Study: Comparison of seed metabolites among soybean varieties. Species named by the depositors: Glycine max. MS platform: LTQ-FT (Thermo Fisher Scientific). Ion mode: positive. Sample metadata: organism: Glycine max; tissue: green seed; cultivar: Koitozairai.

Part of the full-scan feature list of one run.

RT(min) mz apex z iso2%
43.37 1120.729 6.9e3 1 -
43.37 775.496 4.6e3 1 -
43.37 775.517 3.1e3 - -
43.37 757.525 3.0e3 - -
43.37 376.019 3.0e3 - -
43.37 306.735 2.9e3 2 -
43.37 713.512 2.5e3 - -
43.37 937.626 2.0e3 - -
43.37 954.580 1.9e3 1 -
43.37 937.652 1.7e3 1 -
43.37 937.502 1.7e3 - -
43.37 1118.552 1.6e3 - -
43.37 387.759 1.6e3 - -
43.37 1133.792 1.5e3 - -
43.40 687.496 5.8e3 - -
43.40 613.471 5.2e3 1 -
43.40 711.496 3.3e3 - -
43.40 954.494 2.6e3 - -
43.40 1118.599 1.9e3 - -
43.40 559.342 1.6e3 - -
43.40 1102.643 1.5e3 - -
43.40 614.434 1.4e3 - -
43.40 188.017 1.4e3 - -
43.40 380.027 1.3e3 - -
43.40 1124.517 9.9e2 - -
43.40 1140.619 9.5e2 - -
43.40 780.530 8.6e2 - -
43.44 1103.703 4.8e3 1 -
43.44 674.439 4.6e3 - -
43.44 954.637 4.5e3 - -
43.44 1118.814 3.1e3 1 -
43.44 954.526 2.6e3 - -
43.44 775.454 2.1e3 - -
43.44 1132.656 1.9e3 - -
43.44 1120.694 1.8e3 - -
43.44 938.531 1.8e3 - -
43.44 954.717 1.0e3 - -
43.48 786.601 6.1e3 1 -
43.48 378.016 3.6e3 - -
43.48 376.019 2.8e3 - -
43.48 655.513 2.7e3 - -
43.48 1101.615 2.6e3 1 -
43.48 306.742 2.4e3 - -
43.48 954.658 2.1e3 - -
43.48 1101.533 2.1e3 - -
43.48 968.632 1.3e3 - -
43.48 306.749 1.2e3 - -
43.52 780.554 6.3e3 1 -
43.52 615.490 5.6e3 - -
43.52 707.465 3.9e3 - -
43.52 595.472 2.2e3 - -
43.52 740.522 2.1e3 - -
43.52 1119.644 1.9e3 - -
43.52 937.471 1.6e3 - -
43.52 611.288 1.3e3 - -
43.52 1139.573 1.2e3 - -
43.56 775.560 3.9e3 1 -
43.56 1132.790 2.4e3 - -
43.56 675.443 2.3e3 - -
43.56 613.521 2.1e3 - -
43.56 1101.578 2.1e3 1 -
43.56 955.529 1.9e3 - -
43.56 955.497 1.8e3 - -
43.56 614.435 1.7e3 - -
43.56 387.764 1.7e3 - -
43.56 559.353 1.6e3 - -
43.56 378.051 1.5e3 - -
43.56 938.630 1.2e3 - -
43.56 736.515 1.1e3 - -
43.60 379.038 4.2e3 - -
43.60 775.579 3.1e3 1 -
43.60 614.512 2.6e3 - -
43.60 688.500 2.5e3 - -
43.60 937.530 2.2e3 - -
43.60 997.767 1.8e3 - -
43.60 1102.536 1.6e3 - -
43.60 775.600 1.4e3 - -
43.64 654.510 4.8e3 - -
43.64 614.461 3.6e3 1 -
43.64 1118.641 3.1e3 - -
43.64 775.519 2.5e3 1 -
43.64 1124.596 1.5e3 - -
43.64 610.297 1.2e3 - -
43.64 379.030 1.2e3 - -
43.64 956.643 1.2e3 - -
43.64 477.294 1.1e3 - -
43.64 306.725 8.6e2 - -
43.68 614.500 4.0e3 - -
43.68 954.556 3.3e3 - -
43.68 613.445 3.2e3 1 -
43.68 1146.756 2.3e3 1 -
43.68 716.524 1.8e3 - -
43.68 613.421 1.2e3 - -
43.68 630.379 1.1e3 - -
43.71 613.432 3.4e3 - -
43.71 1119.556 1.7e3 - -
43.71 1104.706 1.7e3 - -
43.71 550.829 1.6e3 - -
43.71 626.280 1.5e3 - -
43.71 378.005 1.3e3 - -
43.71 780.494 1.1e3 - -
43.71 1103.582 1.1e3 - -
43.71 378.011 9.8e2 - -
43.75 1118.774 4.0e3 1 -
43.75 1101.789 2.6e3 1 -
43.75 380.038 2.0e3 - -
43.75 954.673 1.8e3 - -
43.75 380.023 1.5e3 - -
43.75 1119.604 1.5e3 - -
43.75 610.259 1.5e3 - -
43.75 1101.829 1.5e3 1 -
43.75 736.532 1.2e3 - -
43.75 609.243 1.2e3 - -
43.75 775.617 8.1e2 - -
43.79 188.017 1.1e3 - -
43.79 1103.624 9.6e2 - -
43.79 189.015 8.5e2 - -
43.83 709.447 1.8e3 - -
43.83 1118.853 1.5e3 - -
43.83 954.691 1.3e3 - -
43.83 188.018 1.3e3 - -
43.83 1132.576 1.0e3 - -
43.87 509.287 2.9e3 - -
43.87 382.030 1.8e3 - -
43.91 955.661 1.6e3 - -
43.91 609.229 1.3e3 - -
43.91 559.855 1.0e3 - -
43.94 959.570 1.6e3 - -
43.94 1118.475 8.6e2 - -
43.98 584.418 3.8e3 - -
43.98 379.044 1.0e3 - -
43.98 1118.865 1.0e3 - -
44.02 1135.750 1.7e3 - -
44.02 1120.692 1.6e3 - -
44.02 583.391 1.0e3 - -
44.02 871.551 8.7e2 - -
44.06 377.045 1.6e3 - -
44.06 339.349 1.6e3 - -
44.06 1120.784 1.2e3 - -
44.06 376.051 1.0e3 - -
44.06 954.716 8.6e2 - -
44.10 236.184 2.8e3 - -
44.10 780.568 1.1e3 - -
44.14 377.041 2.6e3 - -
44.14 338.330 1.1e3 - -
44.18 567.421 1.0e3 - -
44.22 1119.696 3.4e3 - -
44.22 609.268 1.9e3 - -
44.22 338.350 1.8e3 - -
44.22 338.337 1.7e3 - -
44.22 338.326 1.4e3 - -
44.22 338.354 1.2e3 - -
44.22 189.015 1.0e3 - -
44.26 338.346 2.9e3 - -
44.26 236.184 2.6e3 - -
44.26 1132.708 2.1e3 - -
44.26 541.282 1.8e3 - -
44.26 1133.796 1.5e3 - -
44.26 1133.835 1.3e3 - -
44.26 1119.600 1.2e3 - -
44.26 266.232 1.2e3 - -
44.26 1125.559 1.1e3 - -
44.30 304.641 1.5e3 - -
44.30 169.169 9.7e2 - -
44.35 540.617 1.6e3 - -
44.39 338.334 2.3e3 - -
44.39 376.053 1.2e3 - -
44.44 338.326 9.9e2 - -
44.49 1118.776 2.8e3 - -
44.49 703.510 2.5e3 - -
44.49 1103.756 1.1e3 - -
44.49 1132.611 9.3e2 - -
44.53 1118.639 2.0e3 - -
44.53 339.337 9.9e2 - -
44.53 1123.475 9.6e2 - -
44.53 559.343 8.2e2 - -
44.57 833.518 3.6e3 - -
44.57 674.439 1.2e3 - -
44.57 686.449 8.1e2 - -
44.61 1118.862 8.6e2 - -
44.61 377.032 8.5e2 - -
44.66 762.529 1.9e3 - -
44.66 713.512 1.8e3 - -
44.66 810.395 1.6e3 - -
44.66 378.049 1.1e3 - -
44.66 726.470 9.7e2 - -
44.70 1104.709 1.8e3 - -
44.70 702.473 1.0e3 - -
44.70 810.349 1.0e3 - -
44.70 169.170 9.3e2 - -
44.74 728.523 1.8e3 - -
44.74 1123.593 1.6e3 - -
44.74 1123.816 1.1e3 1 -
44.74 1133.792 1.0e3 - -
44.79 686.520 3.7e3 1 -
44.79 772.509 1.4e3 - -
44.79 685.500 1.1e3 - -
44.79 810.379 1.1e3 2 -
44.79 236.179 8.2e2 - -
44.83 609.294 2.9e3 - -
44.83 1124.712 2.7e3 - -
44.83 551.331 1.1e3 - -
44.87 709.446 1.3e3 - -
44.87 249.206 1.1e3 - -
44.87 1119.557 8.3e2 - -
45.05 810.943 1.3e3 - -
45.05 610.298 1.2e3 - -
45.10 1102.611 1.5e3 - -
45.10 266.233 1.2e3 - -
45.10 609.243 1.0e3 - -
45.10 810.828 9.5e2 - -
45.10 1133.793 9.4e2 - -
45.14 377.041 2.4e3 - -
45.14 1119.651 1.2e3 - -
45.14 1120.693 1.2e3 - -
45.14 695.465 9.3e2 - -
45.14 1103.756 8.7e2 - -
45.14 377.030 8.3e2 - -
45.19 378.016 2.6e3 - -
45.19 1123.622 1.5e3 - -
45.23 376.019 2.7e3 - -
45.23 1139.699 2.2e3 1 -
45.23 609.267 2.0e3 - -
45.23 1104.722 1.5e3 - -
45.23 626.279 1.2e3 - -
45.23 1124.781 1.2e3 - -
45.23 540.928 9.0e2 - -
45.28 702.507 5.1e3 - -
45.28 810.962 1.5e3 - -
45.28 561.819 1.3e3 - -
45.28 309.998 1.2e3 - -
45.28 1132.615 1.1e3 - -
45.28 1134.712 1.1e3 - -
45.28 391.287 1.1e3 - -
45.32 1118.644 1.3e3 - -
45.32 611.287 1.2e3 - -
45.32 810.391 1.1e3 - -
45.32 188.018 9.9e2 - -
45.37 378.038 3.5e3 - -
45.37 1119.694 3.3e3 - -
45.37 381.036 2.3e3 - -
45.37 811.919 1.9e3 - -
45.46 235.173 2.1e3 - -
45.46 568.429 1.4e3 - -
45.46 712.501 1.2e3 - -
45.46 574.491 1.1e3 - -
45.46 1124.822 8.5e2 - -
45.51 573.488 1.8e3 - -
45.51 834.522 1.8e3 - -
45.51 1101.639 1.5e3 - -
45.51 1124.763 9.5e2 - -
45.55 810.327 1.0e3 - -
45.60 379.039 4.1e3 - -
45.60 1132.707 2.0e3 - -
45.60 380.027 1.2e3 - -
45.60 1125.743 1.0e3 - -
45.60 1139.524 8.9e2 - -
45.64 551.854 1.8e3 - -
45.64 435.251 1.7e3 - -
45.73 607.265 1.2e3 - -
45.73 1135.751 1.2e3 - -
45.78 610.259 1.1e3 - -
45.78 376.054 1.0e3 - -
45.82 704.523 1.6e3 - -
45.87 609.266 1.9e3 - -
45.87 810.395 1.2e3 - -
45.87 1133.796 9.5e2 - -
45.87 117.589 8.5e2 - -
45.91 377.041 2.8e3 - -
45.91 1125.716 1.5e3 - -
45.91 550.829 1.0e3 - -
45.96 686.448 2.5e3 - -
45.96 1118.600 1.2e3 - -
45.96 559.343 8.4e2 - -
46.01 540.612 3.8e3 3 -
46.01 725.428 1.3e3 - -
46.01 188.017 1.3e3 - -
46.01 561.820 1.1e3 - -
46.01 1119.555 8.6e2 - -
46.05 1102.628 1.3e3 - -
46.10 236.184 3.4e3 - -
46.10 469.354 1.8e3 - -
46.10 382.029 1.3e3 - -
46.10 1119.636 1.2e3 - -
46.10 591.505 1.1e3 - -
46.10 377.032 8.9e2 - -
46.10 235.169 8.1e2 - -
46.14 379.038 4.2e3 - -
46.14 591.498 2.6e3 - -
46.14 754.555 2.4e3 - -
46.19 932.630 4.0e3 1 30
46.19 235.187 1.2e3 - -
46.19 189.015 8.5e2 - -
46.23 378.039 3.3e3 - -
46.23 1119.781 2.0e3 - -
46.23 1123.779 1.5e3 - -
46.28 1124.711 3.4e3 - -
46.28 1120.696 1.5e3 - -
46.28 1101.829 1.3e3 - -
46.28 1103.755 1.0e3 - -
46.32 753.553 4.1e3 - -
46.32 376.019 2.5e3 - -
46.32 378.045 1.5e3 - -
46.32 709.446 1.3e3 - -
46.37 1118.646 1.9e3 - -
46.37 1118.862 1.3e3 - -
46.41 309.998 1.4e3 - -
46.41 626.279 1.3e3 - -
46.46 1120.784 1.1e3 - -
46.46 266.232 9.1e2 - -
46.46 1134.712 8.8e2 - -
46.46 117.590 8.4e2 - -
46.51 609.269 1.6e3 - -
46.51 304.641 1.4e3 - -
46.51 754.475 1.1e3 - -
46.60 1102.617 1.3e3 - -
46.60 1123.473 9.5e2 - -
46.64 573.488 9.5e2 - -
46.69 378.016 2.6e3 - -
46.69 376.019 2.5e3 - -
46.69 541.281 2.2e3 - -
46.69 740.501 1.7e3 - -
46.69 787.606 8.7e2 - -
46.74 235.184 2.3e3 - -
46.78 1119.694 3.5e3 - -
46.78 1118.776 3.2e3 - -
46.78 1146.756 1.5e3 - -
46.78 712.468 1.3e3 - -
46.78 1132.878 1.2e3 - -
46.83 864.258 2.3e3 - -
46.83 741.500 1.0e3 - -
46.87 1133.655 1.3e3 - -
46.92 712.502 2.7e3 1 -
46.92 1103.720 2.2e3 - -
46.92 117.589 9.8e2 - -
46.92 559.343 8.9e2 - -
46.96 379.044 1.1e3 - -
46.96 235.195 8.1e2 - -
47.01 1133.710 1.9e3 - -
47.01 569.830 9.5e2 - -
47.01 376.014 9.4e2 - -
47.05 728.523 1.6e3 - -
47.05 712.486 1.3e3 - -
47.05 1102.612 1.2e3 - -
47.05 379.030 8.9e2 - -
47.05 810.396 8.9e2 - -
47.10 1125.716 1.5e3 - -
47.10 1102.646 1.4e3 - -
47.10 380.026 9.2e2 - -
47.10 872.530 8.5e2 - -
47.14 236.179 8.5e2 - -
47.19 1133.835 1.2e3 - -
47.19 958.648 1.2e3 - -
47.28 378.016 2.8e3 - -
47.28 1133.793 1.6e3 - -
47.28 236.178 1.1e3 - -
47.28 1119.870 8.6e2 - -
47.32 236.185 2.1e3 - -
47.32 741.472 1.1e3 - -
47.32 810.894 9.2e2 - -
47.36 1123.594 2.2e3 - -
47.36 633.397 1.5e3 - -
47.36 871.552 1.5e3 - -
47.36 1119.831 1.3e3 - -
47.36 1119.640 1.2e3 - -
47.41 1124.710 4.1e3 - -
47.41 599.409 1.7e3 - -
47.41 1124.785 1.5e3 - -
47.41 1123.820 1.5e3 - -
47.41 625.248 1.0e3 - -
47.41 741.585 9.5e2 - -
47.41 1119.603 9.3e2 - -
47.41 235.190 9.1e2 - -
47.45 1123.760 2.4e3 - -
47.45 632.393 2.1e3 - -
47.45 551.854 1.5e3 - -
47.45 188.018 1.1e3 - -
47.45 392.274 9.6e2 - -
47.45 709.449 9.3e2 - -
47.49 236.184 3.5e3 - -
47.49 377.041 2.8e3 - -
47.49 379.030 1.3e3 - -
47.49 872.632 1.0e3 - -
47.53 378.016 2.5e3 - -
47.53 391.263 1.8e3 - -
47.53 1126.687 1.7e3 - -
47.58 1102.791 2.2e3 - -
47.58 1126.713 1.1e3 - -
47.58 1125.601 1.1e3 - -
47.58 573.487 9.8e2 - -
47.58 235.159 8.4e2 - -
47.62 376.019 2.6e3 - -
47.62 391.269 2.0e3 - -
47.62 1102.582 1.4e3 - -
47.66 392.288 6.0e3 - -
47.66 1132.655 1.7e3 1 -
47.66 611.287 1.4e3 - -
47.66 1124.823 8.8e2 - -
47.70 1123.709 5.1e3 - -
47.70 378.038 3.9e3 - -
